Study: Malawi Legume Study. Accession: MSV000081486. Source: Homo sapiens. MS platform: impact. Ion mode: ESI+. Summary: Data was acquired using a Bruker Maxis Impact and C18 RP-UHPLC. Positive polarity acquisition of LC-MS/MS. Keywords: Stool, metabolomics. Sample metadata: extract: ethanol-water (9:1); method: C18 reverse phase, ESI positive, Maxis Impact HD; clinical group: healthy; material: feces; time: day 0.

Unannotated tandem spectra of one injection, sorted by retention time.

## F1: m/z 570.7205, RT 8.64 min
peak_list <- data.frame(mass_to_charge = c(90.965, 162.911, 175.134, 185.975, 226.953, 227.955, 279.988, 302.207, 336.923, 352.808, 360.259, 389.187, 446.091, 482.260, 528.974, 543.328, 568.544, 570.726),
  relInt = c(61, 59, 66, 55, 92, 64, 70, 57, 85, 75, 66, 79, 55, 77, 64, 57, 59, 999))

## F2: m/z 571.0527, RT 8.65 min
peak_list <- data.frame(mass_to_charge = c(80.947, 81.030, 117.089, 149.062, 186.127, 190.898, 194.989, 200.952, 291.090, 404.936, 415.792, 482.786, 504.660, 543.396, 544.558, 568.581, 569.220, 571.053),
  relInt = c(55, 55, 105, 63, 65, 80, 55, 78, 69, 72, 67, 55, 107, 82, 76, 63, 63, 999))

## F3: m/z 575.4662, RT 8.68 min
peak_list <- data.frame(mass_to_charge = c(140.069, 264.254, 282.277, 291.068, 321.242, 347.784, 414.781, 432.251, 480.798, 482.766, 504.440, 528.002, 572.041, 572.388, 573.361, 573.398, 573.500, 575.466),
  relInt = c(85, 101, 123, 92, 187, 85, 85, 104, 89, 174, 114, 126, 126, 114, 136, 104, 95, 999))

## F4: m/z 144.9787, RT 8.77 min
peak_list <- data.frame(mass_to_charge = c(121.931, 121.965, 123.963, 130.024, 131.963, 144.982),
  relInt = c(31, 999, 39, 21, 177, 190))

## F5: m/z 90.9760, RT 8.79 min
peak_list <- data.frame(mass_to_charge = c(88.004),
  relInt = c(999))

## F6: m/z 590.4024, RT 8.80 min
peak_list <- data.frame(mass_to_charge = c(80.947, 175.136, 184.890, 215.145, 216.926, 252.883, 259.859, 284.815, 313.184, 352.805, 456.831, 478.755, 547.638, 551.983, 587.437, 587.546, 588.561, 590.400),
  relInt = c(61, 65, 128, 58, 63, 72, 65, 137, 72, 181, 103, 67, 90, 65, 70, 874, 506, 999))

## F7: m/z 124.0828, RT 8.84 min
peak_list <- data.frame(mass_to_charge = c(115.963, 116.969, 124.087),
  relInt = c(9, 13, 999))

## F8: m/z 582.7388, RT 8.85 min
peak_list <- data.frame(mass_to_charge = c(80.950, 90.977, 98.061, 107.965, 115.069, 175.133, 184.885, 217.144, 248.166, 248.855, 282.276, 284.812, 314.159, 321.191, 369.797, 370.860, 378.829, 448.798),
  relInt = c(500, 685, 400, 999, 457, 414, 714, 400, 557, 400, 542, 728, 414, 457, 571, 485, 500, 485))

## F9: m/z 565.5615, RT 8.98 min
peak_list <- data.frame(mass_to_charge = c(90.975, 158.964, 226.951, 281.298, 282.280, 283.283, 284.288, 299.303, 309.324, 310.311, 311.315, 312.315, 327.336, 328.341, 352.799, 394.946, 563.379, 565.569),
  relInt = c(46, 47, 62, 128, 518, 90, 53, 127, 72, 501, 131, 32, 123, 57, 33, 30, 28, 999))

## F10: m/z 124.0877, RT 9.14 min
peak_list <- data.frame(mass_to_charge = c(74.901, 83.058, 115.962, 124.087),
  relInt = c(14, 18, 6, 999))

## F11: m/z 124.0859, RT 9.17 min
peak_list <- data.frame(mass_to_charge = c(83.061, 107.062, 115.937, 124.087),
  relInt = c(18, 8, 13, 999))

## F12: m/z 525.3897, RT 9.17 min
peak_list <- data.frame(mass_to_charge = c(81.029, 142.936, 190.864, 190.902, 208.913, 216.922, 218.917, 226.928, 232.119, 249.129, 252.875, 292.115, 325.217, 412.718, 456.982, 522.603, 523.585, 525.388),
  relInt = c(75, 80, 67, 999, 156, 67, 93, 88, 96, 86, 231, 73, 104, 86, 117, 402, 174, 490))

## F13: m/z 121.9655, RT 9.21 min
peak_list <- data.frame(mass_to_charge = c(96.044, 121.966),
  relInt = c(168, 999))

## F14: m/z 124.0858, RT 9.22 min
peak_list <- data.frame(mass_to_charge = c(83.061, 110.082, 124.086),
  relInt = c(25, 12, 999))

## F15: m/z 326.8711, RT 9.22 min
peak_list <- data.frame(mass_to_charge = c(90.976, 133.107, 147.118, 158.964, 189.018, 191.068, 192.023, 203.892, 206.920, 238.876, 243.883, 258.817, 258.888, 263.886, 267.112, 279.905, 281.983, 302.824),
  relInt = c(999, 72, 69, 793, 58, 69, 74, 105, 63, 102, 198, 72, 88, 88, 77, 193, 66, 80))

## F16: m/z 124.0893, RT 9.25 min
peak_list <- data.frame(mass_to_charge = c(83.060, 116.970, 124.087),
  relInt = c(39, 11, 999))

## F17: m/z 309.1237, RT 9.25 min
peak_list <- data.frame(mass_to_charge = c(82.945, 83.085, 138.904, 171.135, 172.975, 179.101, 184.887, 252.879, 284.977, 307.167),
  relInt = c(999, 583, 396, 562, 729, 396, 458, 416, 583, 770))

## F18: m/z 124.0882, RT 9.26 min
peak_list <- data.frame(mass_to_charge = c(83.060, 84.076, 124.087),
  relInt = c(23, 6, 999))

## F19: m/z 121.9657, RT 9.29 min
peak_list <- data.frame(mass_to_charge = c(120.960, 121.073, 121.966, 122.052, 122.098),
  relInt = c(115, 125, 999, 125, 260))

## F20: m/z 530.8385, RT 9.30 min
peak_list <- data.frame(mass_to_charge = c(82.942, 90.978, 120.985, 150.996, 158.964, 191.901, 216.889, 226.952, 226.995, 294.945, 298.978, 303.823, 328.891, 362.932, 365.110, 437.199, 471.731, 528.156),
  relInt = c(68, 183, 61, 56, 414, 134, 52, 999, 54, 52, 59, 71, 61, 56, 56, 54, 59, 63))

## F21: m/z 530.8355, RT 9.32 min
peak_list <- data.frame(mass_to_charge = c(90.983, 158.962, 184.888, 185.047, 190.907, 191.910, 192.893, 226.921, 226.951, 293.873, 295.949, 298.904, 307.080, 325.029, 346.785, 391.038, 471.330, 528.386),
  relInt = c(83, 440, 195, 112, 172, 93, 99, 212, 999, 79, 106, 86, 119, 79, 119, 99, 103, 86))

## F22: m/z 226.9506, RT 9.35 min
peak_list <- data.frame(mass_to_charge = c(90.977, 117.980, 139.987, 141.002, 143.953, 158.964, 161.970, 179.982, 182.905, 184.199, 184.980, 226.953),
  relInt = c(999, 104, 39, 60, 27, 373, 84, 29, 41, 29, 56, 38))

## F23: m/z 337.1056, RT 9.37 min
peak_list <- data.frame(mass_to_charge = c(114.066, 135.005, 169.030, 173.071, 184.884, 209.081, 235.125, 279.081, 290.892, 314.906, 321.318, 335.190, 337.107),
  relInt = c(34, 104, 44, 38, 82, 38, 34, 48, 50, 40, 36, 52, 999))

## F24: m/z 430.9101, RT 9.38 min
peak_list <- data.frame(mass_to_charge = c(90.977, 107.962, 158.957, 184.890, 185.879, 190.902, 226.953, 252.871, 293.138, 322.355, 336.338, 365.166, 408.455, 428.321, 429.209, 429.291, 429.330, 429.404),
  relInt = c(343, 60, 139, 152, 45, 80, 999, 42, 70, 55, 50, 67, 57, 85, 75, 281, 152, 77))

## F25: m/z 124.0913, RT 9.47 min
peak_list <- data.frame(mass_to_charge = c(78.975, 81.071, 83.060, 84.057, 116.972),
  relInt = c(233, 195, 999, 210, 203))

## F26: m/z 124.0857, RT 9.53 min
peak_list <- data.frame(mass_to_charge = c(83.060, 84.045, 108.069, 116.974, 124.087),
  relInt = c(14, 7, 7, 6, 999))

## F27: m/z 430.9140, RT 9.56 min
peak_list <- data.frame(mass_to_charge = c(90.974, 140.064, 147.012, 158.963, 163.112, 184.895, 226.951, 227.955, 244.948, 261.068, 265.995, 294.936, 300.778, 364.928, 428.246, 428.313, 429.260, 429.342),
  relInt = c(207, 48, 43, 177, 36, 48, 999, 62, 37, 38, 38, 45, 35, 46, 48, 56, 86, 40))

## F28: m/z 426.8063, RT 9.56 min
peak_list <- data.frame(mass_to_charge = c(82.944, 90.945, 90.976, 95.015, 158.967, 184.891, 199.045, 226.909, 226.954, 230.131, 287.988, 300.971, 309.163, 357.109, 366.228, 384.878, 408.398, 425.205),
  relInt = c(111, 93, 999, 73, 140, 102, 67, 61, 224, 87, 67, 61, 61, 79, 76, 70, 70, 73))

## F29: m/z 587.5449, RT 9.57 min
peak_list <- data.frame(mass_to_charge = c(80.949, 128.955, 184.890, 189.009, 216.926, 218.915, 226.953, 248.859, 258.970, 284.914, 320.848, 352.807, 352.897, 442.981, 553.417, 584.385, 584.729, 587.547),
  relInt = c(55, 45, 49, 50, 95, 71, 134, 45, 40, 52, 40, 77, 90, 41, 46, 44, 107, 999))

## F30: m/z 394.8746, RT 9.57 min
peak_list <- data.frame(mass_to_charge = c(90.977, 125.099, 153.051, 154.995, 158.965, 159.966, 195.798, 204.108, 223.096, 226.952, 227.031, 259.008, 350.805, 367.196, 371.934, 393.185, 393.208, 393.238),
  relInt = c(999, 75, 106, 62, 819, 62, 78, 103, 65, 775, 115, 84, 78, 93, 65, 72, 65, 68))

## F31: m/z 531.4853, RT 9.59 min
peak_list <- data.frame(mass_to_charge = c(90.977, 158.962, 164.003, 190.899, 195.101, 221.797, 226.950, 296.992, 337.060, 362.929, 363.086, 364.945, 398.001, 460.915, 465.246, 503.091, 529.385, 531.485),
  relInt = c(51, 149, 22, 37, 28, 31, 483, 25, 21, 27, 22, 27, 23, 23, 27, 22, 33, 999))

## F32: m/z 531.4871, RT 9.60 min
peak_list <- data.frame(mass_to_charge = c(90.977, 107.967, 118.964, 128.952, 148.935, 158.962, 172.117, 226.952, 227.959, 256.948, 294.939, 295.889, 303.315, 342.031, 348.953, 352.804, 362.020, 531.486),
  relInt = c(171, 14, 13, 20, 13, 66, 12, 249, 24, 23, 14, 14, 16, 14, 15, 18, 13, 999))

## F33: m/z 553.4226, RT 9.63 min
peak_list <- data.frame(mass_to_charge = c(82.946, 90.976, 93.105, 158.966, 190.904, 198.961, 216.923, 218.920, 226.955, 273.177, 298.345, 299.353, 325.213, 326.216, 550.628, 551.554, 551.634, 553.422),
  relInt = c(42, 62, 28, 48, 37, 28, 79, 36, 84, 52, 95, 57, 128, 43, 999, 52, 748, 460))

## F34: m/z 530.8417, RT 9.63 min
peak_list <- data.frame(mass_to_charge = c(90.977, 91.980, 158.965, 159.809, 191.902, 200.947, 204.991, 226.896, 226.951, 245.838, 294.935, 295.066, 331.011, 337.095, 342.942, 448.908, 491.057, 528.524),
  relInt = c(261, 49, 380, 55, 49, 47, 55, 95, 999, 47, 84, 47, 55, 56, 47, 47, 49, 47))

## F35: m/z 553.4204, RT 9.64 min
peak_list <- data.frame(mass_to_charge = c(90.976, 216.930, 226.954, 298.345, 316.914, 325.210, 326.222, 350.815, 371.225, 414.841, 419.960, 525.810, 548.684, 550.629, 551.363, 551.541, 551.634, 553.422),
  relInt = c(87, 51, 41, 138, 20, 70, 36, 23, 21, 21, 21, 24, 21, 999, 29, 58, 648, 194))

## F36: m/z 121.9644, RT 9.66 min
peak_list <- data.frame(mass_to_charge = c(93.070, 106.058, 121.966),
  relInt = c(109, 109, 999))

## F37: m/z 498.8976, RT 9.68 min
peak_list <- data.frame(mass_to_charge = c(90.976, 104.990, 158.963, 206.909, 226.951, 244.837, 252.881, 294.935, 319.006, 362.927, 364.999, 372.966, 430.923, 496.321, 496.834, 497.031, 497.268, 497.304),
  relInt = c(515, 67, 410, 86, 999, 65, 53, 117, 60, 158, 77, 69, 53, 67, 84, 57, 62, 93))

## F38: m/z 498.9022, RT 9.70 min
peak_list <- data.frame(mass_to_charge = c(90.976, 158.963, 224.918, 226.951, 228.951, 231.961, 236.999, 258.890, 269.973, 326.881, 362.915, 365.126, 372.221, 433.002, 450.911, 455.308, 469.358, 495.162),
  relInt = c(166, 308, 86, 999, 148, 90, 74, 88, 62, 130, 118, 143, 58, 86, 62, 62, 62, 67))

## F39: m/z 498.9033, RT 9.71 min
peak_list <- data.frame(mass_to_charge = c(90.978, 158.931, 158.959, 163.067, 188.121, 208.962, 226.953, 294.927, 296.245, 317.133, 326.884, 331.013, 362.928, 409.928, 433.186, 459.951, 496.325, 497.332),
  relInt = c(237, 105, 278, 86, 86, 83, 999, 170, 83, 83, 136, 83, 271, 99, 80, 89, 96, 120))

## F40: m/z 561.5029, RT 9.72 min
peak_list <- data.frame(mass_to_charge = c(90.976, 119.085, 129.989, 135.002, 158.965, 179.186, 216.922, 226.949, 245.243, 326.874, 354.895, 370.955, 380.001, 559.395, 559.520, 559.868, 559.998, 561.508),
  relInt = c(306, 121, 137, 161, 403, 106, 192, 862, 125, 118, 192, 106, 110, 357, 999, 231, 106, 274))

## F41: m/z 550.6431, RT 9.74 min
peak_list <- data.frame(mass_to_charge = c(90.976, 156.961, 213.009, 216.919, 226.950, 233.081, 264.267, 298.343, 314.991, 337.083, 345.778, 348.873, 352.930, 384.908, 501.984, 503.851, 510.900, 548.152),
  relInt = c(385, 152, 212, 315, 700, 185, 152, 999, 168, 136, 136, 152, 136, 130, 152, 190, 141, 179))

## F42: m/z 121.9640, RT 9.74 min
peak_list <- data.frame(mass_to_charge = c(94.062, 98.947, 121.966),
  relInt = c(62, 55, 999))

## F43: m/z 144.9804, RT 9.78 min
peak_list <- data.frame(mass_to_charge = c(121.965, 123.963, 131.961, 144.981),
  relInt = c(999, 40, 146, 340))

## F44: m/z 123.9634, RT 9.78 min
peak_list <- data.frame(mass_to_charge = c(83.063, 107.060, 108.067, 115.965, 123.967),
  relInt = c(999, 248, 238, 257, 523))

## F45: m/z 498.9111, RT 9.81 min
peak_list <- data.frame(mass_to_charge = c(90.977, 101.067, 132.988, 158.965, 161.022, 199.089, 225.889, 226.951, 227.028, 227.956, 228.948, 273.095, 294.942, 333.275, 362.902, 362.925, 440.977, 497.006),
  relInt = c(144, 89, 70, 555, 79, 73, 87, 999, 108, 79, 84, 81, 103, 100, 108, 130, 95, 84))

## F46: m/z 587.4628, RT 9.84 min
peak_list <- data.frame(mass_to_charge = c(80.949, 111.119, 112.908, 140.067, 173.112, 185.137, 216.924, 218.915, 226.953, 252.875, 305.250, 315.191, 352.808, 352.901, 475.095, 496.800, 585.459, 587.462),
  relInt = c(196, 93, 88, 108, 85, 88, 269, 75, 98, 115, 181, 110, 80, 183, 80, 78, 158, 999))

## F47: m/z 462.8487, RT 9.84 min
peak_list <- data.frame(mass_to_charge = c(90.977, 158.964, 163.002, 190.899, 226.952, 252.850, 283.111, 294.947, 295.088, 306.996, 347.921, 382.968, 393.007, 421.245, 421.990, 428.191, 460.284, 461.282),
  relInt = c(271, 752, 70, 30, 999, 38, 40, 35, 40, 46, 32, 35, 52, 54, 38, 40, 51, 52))

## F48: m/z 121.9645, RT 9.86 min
peak_list <- data.frame(mass_to_charge = c(120.987, 121.910, 121.965, 122.078, 122.095),
  relInt = c(76, 79, 999, 110, 59))

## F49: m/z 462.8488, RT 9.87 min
peak_list <- data.frame(mass_to_charge = c(90.977, 158.964, 176.972, 177.091, 188.979, 200.975, 226.910, 226.951, 226.997, 227.953, 309.125, 326.911, 335.171, 339.014, 387.140, 392.021, 394.985, 460.348),
  relInt = c(505, 552, 70, 70, 45, 57, 83, 999, 57, 51, 51, 47, 43, 43, 43, 62, 43, 43))

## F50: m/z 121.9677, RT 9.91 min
peak_list <- data.frame(mass_to_charge = c(82.063, 121.965),
  relInt = c(81, 999))

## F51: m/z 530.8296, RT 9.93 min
peak_list <- data.frame(mass_to_charge = c(90.976, 158.961, 174.955, 176.968, 190.907, 191.010, 226.951, 227.959, 259.114, 270.971, 279.974, 295.147, 314.155, 349.263, 400.998, 415.891, 482.957, 490.950),
  relInt = c(202, 188, 28, 34, 31, 31, 999, 72, 65, 39, 35, 31, 42, 45, 39, 32, 32, 34))

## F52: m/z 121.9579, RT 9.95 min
peak_list <- data.frame(mass_to_charge = c(121.968, 122.078, 122.098),
  relInt = c(999, 49, 149))

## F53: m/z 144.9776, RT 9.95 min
peak_list <- data.frame(mass_to_charge = c(121.966, 123.965, 131.962),
  relInt = c(999, 27, 118))

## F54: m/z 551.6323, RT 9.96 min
peak_list <- data.frame(mass_to_charge = c(84.093, 108.965, 149.196, 216.920, 250.976, 253.876, 284.162, 296.327, 298.348, 311.196, 326.358, 328.235, 339.831, 347.104, 380.927, 415.106, 435.130, 551.636),
  relInt = c(39, 37, 33, 50, 33, 41, 30, 63, 131, 37, 32, 31, 29, 38, 29, 32, 33, 999))

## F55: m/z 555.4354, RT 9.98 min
peak_list <- data.frame(mass_to_charge = c(158.964, 176.079, 216.920, 218.918, 226.953, 273.179, 327.230, 328.235, 352.892, 420.797, 425.852, 546.714, 552.638, 553.346, 553.399, 553.640, 553.854, 555.432),
  relInt = c(73, 55, 225, 48, 139, 62, 152, 54, 132, 59, 44, 50, 209, 77, 47, 74, 92, 999))

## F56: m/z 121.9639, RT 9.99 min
peak_list <- data.frame(mass_to_charge = c(80.061, 121.965),
  relInt = c(82, 999))

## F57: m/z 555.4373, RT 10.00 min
peak_list <- data.frame(mass_to_charge = c(117.071, 178.828, 183.921, 216.875, 216.923, 218.919, 226.949, 273.180, 274.185, 327.227, 328.229, 352.902, 516.139, 552.635, 553.296, 553.347, 553.427, 555.437),
  relInt = c(25, 43, 27, 26, 86, 27, 96, 263, 52, 348, 25, 27, 25, 129, 31, 91, 30, 999))

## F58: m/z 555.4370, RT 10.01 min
peak_list <- data.frame(mass_to_charge = c(90.977, 148.924, 216.926, 226.955, 273.177, 274.182, 299.196, 301.179, 327.226, 328.227, 352.900, 462.450, 486.988, 551.631, 552.586, 552.631, 553.343, 555.436),
  relInt = c(25, 26, 60, 52, 192, 68, 28, 24, 389, 113, 38, 24, 49, 34, 22, 95, 65, 999))

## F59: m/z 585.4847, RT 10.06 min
peak_list <- data.frame(mass_to_charge = c(80.948, 90.974, 99.080, 216.097, 226.952, 263.954, 294.940, 306.870, 342.246, 352.913, 448.987, 517.364, 519.389, 564.527, 582.366, 582.896, 583.379, 583.484),
  relInt = c(389, 636, 467, 376, 999, 506, 623, 363, 402, 350, 532, 506, 389, 428, 636, 818, 519, 597))

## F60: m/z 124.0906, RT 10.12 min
peak_list <- data.frame(mass_to_charge = c(87.932, 124.087),
  relInt = c(14, 999))
